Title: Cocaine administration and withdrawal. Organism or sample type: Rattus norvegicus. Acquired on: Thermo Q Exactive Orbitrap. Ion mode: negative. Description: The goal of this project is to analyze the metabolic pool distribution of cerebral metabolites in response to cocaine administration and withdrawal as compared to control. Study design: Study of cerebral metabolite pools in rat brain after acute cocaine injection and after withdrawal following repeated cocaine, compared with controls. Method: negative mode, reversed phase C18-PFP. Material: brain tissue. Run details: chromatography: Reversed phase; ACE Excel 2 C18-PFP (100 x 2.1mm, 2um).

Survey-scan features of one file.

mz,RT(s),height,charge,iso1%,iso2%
957.0,175,1.6e4,-,-,-
735.0,175,1.6e4,-,-,-
437.2,175,1.5e4,1,47,-
870.2,175,1.4e4,-,-,-
383.2,175,1.2e4,-,-,-
825.3,175,1.1e4,-,-,-
804.1,175,1.0e4,1,41,-
343.2,175,1.0e4,-,-,-
644.0,175,1.0e4,-,-,-
867.2,175,9.6e3,-,-,-
759.9,175,8.9e3,-,-,-
801.7,175,8.8e3,-,-,-
980.2,175,8.7e3,-,-,-
578.2,175,7.9e3,-,-,-
674.3,175,7.4e3,1,47,-
818.2,175,7.4e3,-,-,-
575.2,175,6.9e3,-,-,-
476.3,175,6.7e3,-,-,-
590.3,175,6.5e3,-,-,-
445.9,176,5.2e4,1,17,-
945.3,176,1.7e4,1,41,-
583.1,176,1.6e4,1,56,-
922.3,176,1.5e4,-,-,-
573.1,176,1.5e4,-,-,-
559.2,176,1.4e4,-,-,-
760.2,176,1.1e4,-,-,-
585.2,176,1.0e4,1,44,-
908.9,176,9.5e3,1,79,-
283.3,176,9.0e3,-,-,-
933.8,176,8.8e3,-,-,-
780.3,176,8.6e3,-,-,-
240.2,176,8.5e3,-,-,-
466.1,176,8.5e3,-,-,-
560.8,176,8.3e3,1,52,-
667.3,176,7.7e3,1,59,-
754.0,176,7.0e3,-,-,-
910.5,176,6.6e3,-,-,-
900.0,176,3.7e4,1,31,14
270.1,176,2.2e4,-,-,-
581.1,176,1.7e4,1,55,-
732.1,176,1.7e4,-,-,-
731.3,176,1.4e4,-,-,-
558.8,176,1.3e4,-,-,-
477.4,176,1.1e4,-,-,-
779.3,176,7.9e3,-,-,-
831.0,176,7.8e3,-,-,-
272.1,176,7.4e3,-,-,-
458.1,176,7.2e3,-,-,-
213.1,176,7.2e3,-,-,-
912.9,176,6.4e3,-,-,-
989.0,177,1.5e4,-,-,-
731.7,177,1.4e4,-,-,-
732.8,177,1.2e4,-,-,-
628.2,177,1.1e4,1,47,-
827.2,177,9.5e3,-,-,-
293.3,177,8.9e3,-,-,-
913.3,177,7.5e3,-,-,-
885.8,177,6.4e3,-,-,-
743.1,178,4.5e4,1,33,-
745.2,178,3.8e4,1,39,-
889.6,178,2.2e4,-,-,-
747.2,178,1.4e4,-,-,-
764.9,178,8.2e3,-,-,-
381.9,178,2.5e4,-,-,-
384.0,178,8.9e3,-,-,-
769.2,178,6.8e3,-,-,-
991.3,178,3.6e4,1,36,-
241.1,178,1.3e4,-,-,-
603.8,178,1.2e4,-,-,-
777.1,178,1.0e4,1,53,-
765.9,178,7.0e3,-,-,-
786.6,178,6.7e3,-,-,-
602.3,179,2.9e4,-,-,-
666.8,179,1.3e4,1,60,-
996.8,179,7.8e3,-,-,-
918.9,179,6.7e3,-,-,-
642.4,180,2.1e4,1,36,-
735.2,180,1.4e4,-,-,-
758.1,180,9.7e3,-,-,-
811.8,180,8.4e3,-,-,-
716.5,180,6.9e3,1,41,-
557.1,180,6.5e3,-,-,-
705.0,180,4.6e4,1,24,10
737.9,180,2.8e4,1,34,-
397.1,180,1.5e4,-,-,-
892.8,180,1.4e4,1,64,-
668.7,180,1.2e4,-,-,-
759.2,180,1.0e4,-,-,-
398.1,180,7.2e3,-,-,-
574.0,180,7.1e3,-,-,-
836.3,180,7.0e3,-,-,-
770.4,181,5.6e4,1,44,16
375.2,181,4.9e4,1,26,-
773.1,181,3.5e4,1,49,-
287.1,181,1.9e4,-,-,-
775.3,181,1.7e4,1,50,-
271.1,181,1.3e4,-,-,-
903.6,181,1.3e4,-,-,-
795.0,181,8.6e3,1,79,-
870.4,181,7.7e3,1,62,-
411.2,181,7.6e3,-,-,-
848.3,181,7.6e3,-,-,-
849.9,181,7.5e3,-,-,-
789.1,181,7.4e3,-,-,-
528.3,181,2.8e4,1,25,-
726.0,181,2.0e4,1,42,-
377.2,181,1.7e4,1,23,-
848.8,181,7.7e3,-,-,-
904.1,181,7.4e3,1,54,-
350.1,182,2.8e4,1,18,10
374.2,182,2.1e4,-,-,-
471.2,182,1.1e4,-,-,-
921.7,182,8.9e3,-,-,-
827.1,182,7.1e3,-,-,-
921.1,182,1.8e4,-,-,-
253.1,182,1.6e4,-,-,-
465.2,182,1.5e4,1,24,20
961.2,182,1.1e4,1,50,-
803.2,182,9.1e3,-,-,-
713.4,183,1.8e4,1,48,-
504.2,183,8.4e3,1,44,-
792.3,183,7.5e3,-,-,-
507.3,184,7.1e3,-,-,-
880.1,184,1.7e4,1,34,-
373.1,184,1.6e4,-,-,-
585.5,184,7.8e3,-,-,-
283.1,185,2.9e4,1,18,19
981.9,185,1.7e4,-,-,-
471.3,185,1.2e4,-,-,-
980.9,185,9.8e3,-,-,-
442.3,185,6.5e3,-,-,-
530.9,185,5.5e4,1,24,13
558.7,185,1.3e4,1,33,-
348.9,185,8.4e3,-,-,-
558.3,186,1.3e4,-,-,-
656.3,186,1.0e4,-,-,-
989.2,186,7.3e3,1,46,-
739.4,186,1.3e4,-,-,-
814.1,187,7.1e3,-,-,-
300.0,188,7.6e3,-,-,-
802.5,188,2.0e4,1,75,-
997.0,188,1.7e4,-,-,-
791.9,188,1.1e4,-,-,-
469.4,188,9.6e3,-,-,-
467.3,188,7.0e3,-,-,-
780.3,188,6.8e3,1,58,-
511.0,188,4.6e4,1,18,11
754.0,188,4.4e4,1,51,-
752.0,188,3.7e4,1,51,-
773.8,188,2.0e4,-,-,-
997.9,188,1.9e4,-,-,-
229.2,188,1.6e4,1,22,-
629.9,188,1.6e4,-,-,-
630.8,188,1.3e4,-,-,-
629.0,188,1.3e4,-,-,-
627.9,188,1.2e4,-,-,-
631.9,188,9.3e3,1,48,-
472.3,188,8.1e3,-,-,-
777.8,188,8.0e3,-,-,-
455.2,188,8.0e3,-,-,-
361.2,188,7.7e3,-,-,-
491.1,188,7.3e3,-,-,-
372.3,188,7.2e3,-,-,-
863.8,188,6.9e3,-,-,-
619.3,189,4.4e4,1,62,9
507.0,189,4.1e4,1,32,-
998.7,189,3.4e4,1,52,-
756.0,189,2.7e4,1,23,27
775.8,189,1.9e4,1,45,-
225.1,189,1.6e4,-,-,-
846.2,189,1.5e4,1,63,-
793.9,189,9.7e3,-,-,-
789.9,189,9.0e3,1,55,-
468.3,189,7.2e3,-,-,-
788.8,189,6.9e3,-,-,-
885.0,189,6.4e3,-,-,-
858.6,189,2.7e4,1,31,14
527.0,189,1.2e4,-,-,-
793.0,189,1.2e4,-,-,-
328.0,189,1.0e4,-,-,-
959.6,189,9.5e3,-,-,-
795.0,189,9.5e3,1,77,-
771.9,189,9.2e3,-,-,-
869.5,189,8.2e3,-,-,-
962.9,189,7.5e3,-,-,-
448.3,189,7.4e3,-,-,-
847.8,189,7.0e3,-,-,-
562.3,189,6.9e3,-,-,-
627.4,189,6.5e3,-,-,-
591.9,189,6.4e3,-,-,-
858.3,190,2.4e4,1,34,-
859.1,190,1.6e4,-,-,-
326.0,190,1.3e4,1,32,-
605.1,191,1.0e4,1,37,-
908.1,192,1.6e4,-,-,-
431.2,192,1.2e4,1,31,-
223.1,192,7.8e3,-,-,-
354.3,192,1.8e4,1,23,-
879.6,192,1.3e4,-,-,-
890.3,192,7.7e3,-,-,-
975.9,193,7.7e3,1,79,-
946.5,194,2.8e4,1,48,-
974.3,194,1.2e4,-,-,-
756.5,194,1.1e4,1,48,-
158.1,194,1.0e4,-,-,-
488.3,194,9.1e3,1,49,-
285.2,194,8.7e3,-,-,-
827.2,194,6.9e3,-,-,-
939.6,195,1.2e4,-,-,-
392.2,195,7.0e3,-,-,-
756.3,195,6.5e3,-,-,-
867.5,195,6.4e3,-,-,-
868.2,195,6.4e3,-,-,-
403.3,196,6.5e3,1,38,-
801.2,196,2.6e4,-,-,-
391.3,196,9.7e3,-,-,-
941.1,196,7.1e3,1,67,-
800.8,197,2.4e4,-,-,-
801.6,197,2.0e4,-,-,-
907.7,197,1.1e4,1,41,-
812.0,197,9.5e3,1,36,-
910.1,197,7.5e3,-,-,-
823.5,197,6.5e3,-,-,-
390.3,197,8.2e3,-,-,-
341.1,198,7.1e3,-,-,-
942.8,198,1.3e4,-,-,-
950.5,198,7.7e3,1,75,-
322.3,198,6.8e3,-,-,-
931.4,198,6.7e3,-,-,-
354.2,199,1.8e4,1,28,11
197.0,199,1.1e4,-,-,-
935.7,199,8.9e3,-,-,-
943.7,199,1.9e4,-,-,-
954.2,199,9.9e3,1,54,-
943.3,200,2.5e4,1,39,-
243.1,200,1.1e4,-,-,-
946.5,200,6.7e3,-,-,-
476.2,200,1.2e4,1,43,-
506.4,200,8.2e3,1,32,-
240.1,200,7.5e3,-,-,-
780.3,200,6.7e3,-,-,-
862.2,201,2.0e4,1,19,-
866.6,201,7.4e3,-,-,-
719.5,201,7.1e3,-,-,-
304.2,202,2.2e4,1,19,12
405.2,202,1.0e4,1,32,-
719.0,202,1.0e4,-,-,-
867.5,202,1.0e4,-,-,-
578.4,202,6.9e3,-,-,-
350.2,202,3.2e4,1,22,14
899.6,202,1.5e4,1,51,-
868.3,202,9.9e3,-,-,-
995.7,202,7.7e3,-,-,-
910.6,202,7.1e3,-,-,-
372.2,202,6.6e3,-,-,-
929.6,203,1.2e4,-,-,-
900.1,203,9.9e3,-,-,-
797.4,203,9.5e3,-,-,-
852.7,203,7.0e3,-,-,-
911.2,203,6.7e3,-,-,-
431.2,203,2.8e4,1,25,14
930.1,203,1.4e4,-,-,-
481.3,203,6.6e3,-,-,-
190.1,204,2.9e4,1,16,-
292.1,204,1.6e4,1,27,13
930.6,204,1.4e4,-,-,-
797.0,204,1.3e4,-,-,-
460.2,204,1.0e4,1,33,18
633.4,204,9.1e3,-,-,-
322.2,204,1.2e4,-,-,-
998.4,204,8.2e3,-,-,-
966.0,205,3.0e4,-,-,-
605.1,205,2.0e4,1,37,15
932.1,205,1.9e4,-,-,-
488.3,205,1.2e4,1,23,-
987.2,205,9.7e3,-,-,-
946.3,205,5.1e4,1,42,-
966.8,205,3.0e4,1,78,-
957.3,205,2.2e4,-,-,-
815.3,205,1.7e4,1,48,-
978.1,205,1.6e4,-,-,-
977.2,205,1.3e4,-,-,-
931.8,205,1.3e4,1,87,-
927.2,205,6.7e3,-,-,-
922.4,206,6.6e3,-,-,-
752.4,206,3.2e4,1,60,-
281.2,206,1.6e4,1,25,-
388.2,206,1.3e4,1,27,-
819.2,206,1.2e4,-,-,-
763.6,206,1.2e4,-,-,-
818.4,206,1.2e4,-,-,-
996.3,207,3.4e4,1,24,-
753.2,207,2.1e4,-,-,-
324.2,207,1.5e4,1,26,-
774.0,207,1.2e4,-,-,-
688.0,207,1.0e4,1,49,-
980.6,207,1.0e4,1,81,-
556.4,207,6.8e3,-,-,-
393.2,207,6.7e3,1,42,-
939.6,207,2.6e4,1,21,13
925.0,207,1.7e4,-,-,-
996.8,207,1.6e4,-,-,-
963.9,207,1.0e4,-,-,-
990.3,207,9.3e3,-,-,-
944.2,207,7.0e3,-,-,-
937.4,208,4.0e4,1,32,-
936.6,208,3.9e4,-,-,-
861.6,208,3.7e4,1,42,-
634.6,208,2.5e4,1,18,-
993.7,208,2.0e4,1,69,-
866.6,208,1.9e4,1,75,-
906.4,208,1.7e4,1,47,-
926.3,208,1.6e4,-,-,-
978.7,208,1.4e4,-,-,-
381.3,208,1.1e4,1,41,-
872.5,208,1.0e4,-,-,-
979.4,208,9.6e3,-,-,-
913.8,208,8.9e3,-,-,-
825.4,208,2.0e4,-,-,-
962.5,208,1.9e4,-,-,-
659.7,208,1.8e4,-,-,-
824.6,208,1.8e4,-,-,-
989.7,208,9.4e3,-,-,-
874.1,208,6.9e3,-,-,-
894.1,209,4.1e4,-,-,-
596.9,209,2.5e4,-,-,-
865.4,209,6.7e3,-,-,-
386.3,209,1.3e4,1,35,-
792.7,209,1.1e4,-,-,-
831.5,209,9.0e3,1,58,-
625.4,209,8.2e3,-,-,-
853.1,209,7.1e3,-,-,-
844.0,209,6.7e3,-,-,-
329.3,210,5.2e4,1,20,7
708.5,210,2.5e4,-,-,-
792.1,210,2.3e4,-,-,-
908.3,210,1.2e4,-,-,-
388.3,210,8.8e3,-,-,-
350.3,210,7.6e3,-,-,-
922.7,210,8.5e3,-,-,-
426.3,210,7.9e3,-,-,-
593.9,210,7.7e3,-,-,-
477.3,210,6.5e3,1,42,-
798.8,211,3.0e4,-,-,-
759.2,211,1.7e4,1,46,-
801.6,211,1.1e4,1,45,-
328.3,211,8.5e3,-,-,-
638.8,211,8.2e3,-,-,-
744.3,211,6.8e3,1,46,-
850.3,211,2.7e4,-,-,-
679.6,212,5.1e4,-,-,-
723.2,212,4.4e4,-,-,-
964.6,212,1.8e4,1,36,-
578.4,212,1.1e4,1,19,-
799.3,212,1.1e4,-,-,-
195.1,212,8.7e3,-,-,-
773.8,212,3.2e4,-,-,-
708.5,212,2.8e4,-,-,-
619.2,212,2.4e4,-,-,-
723.8,212,2.0e4,-,-,-
207.1,212,1.7e4,-,-,-
872.6,212,9.8e3,-,-,-
979.5,212,7.4e3,-,-,-
849.1,213,1.4e4,-,-,-
415.3,213,1.3e4,1,28,-
375.1,213,1.1e4,1,20,-
738.8,213,8.8e3,-,-,-
774.3,213,4.0e4,1,8,-
873.0,213,1.3e4,-,-,-
377.2,213,1.0e4,-,-,-
687.2,214,9.8e3,1,35,20
900.6,214,9.2e3,1,79,-
872.1,214,9.3e3,-,-,-
344.1,214,8.6e3,-,-,-
427.2,214,6.8e3,-,-,-
997.2,215,1.3e4,1,68,-
873.3,215,1.2e4,-,-,-
677.2,215,8.3e3,-,-,-
598.3,215,2.9e4,-,-,-
755.9,215,1.9e4,1,11,-
903.1,215,1.7e4,1,26,-
639.0,216,5.6e4,1,5,-
892.0,216,1.2e4,1,74,-
388.3,216,6.5e3,-,-,-
926.6,217,9.9e3,-,-,-
857.6,217,3.0e4,1,33,-
487.4,217,2.3e4,1,28,25
527.1,217,2.1e4,1,45,-
457.3,217,9.6e3,1,38,24
909.1,217,6.5e3,-,-,-
885.7,217,1.3e4,-,-,-
901.4,217,1.1e4,1,40,-
473.4,217,9.5e3,-,-,-
795.3,217,9.2e3,-,-,-
868.7,217,8.9e3,-,-,-
865.5,217,7.2e3,-,-,-
816.5,218,1.5e4,1,19,-
983.7,218,8.3e3,-,-,-
794.7,219,3.9e4,-,-,-
428.3,219,1.2e4,-,-,-
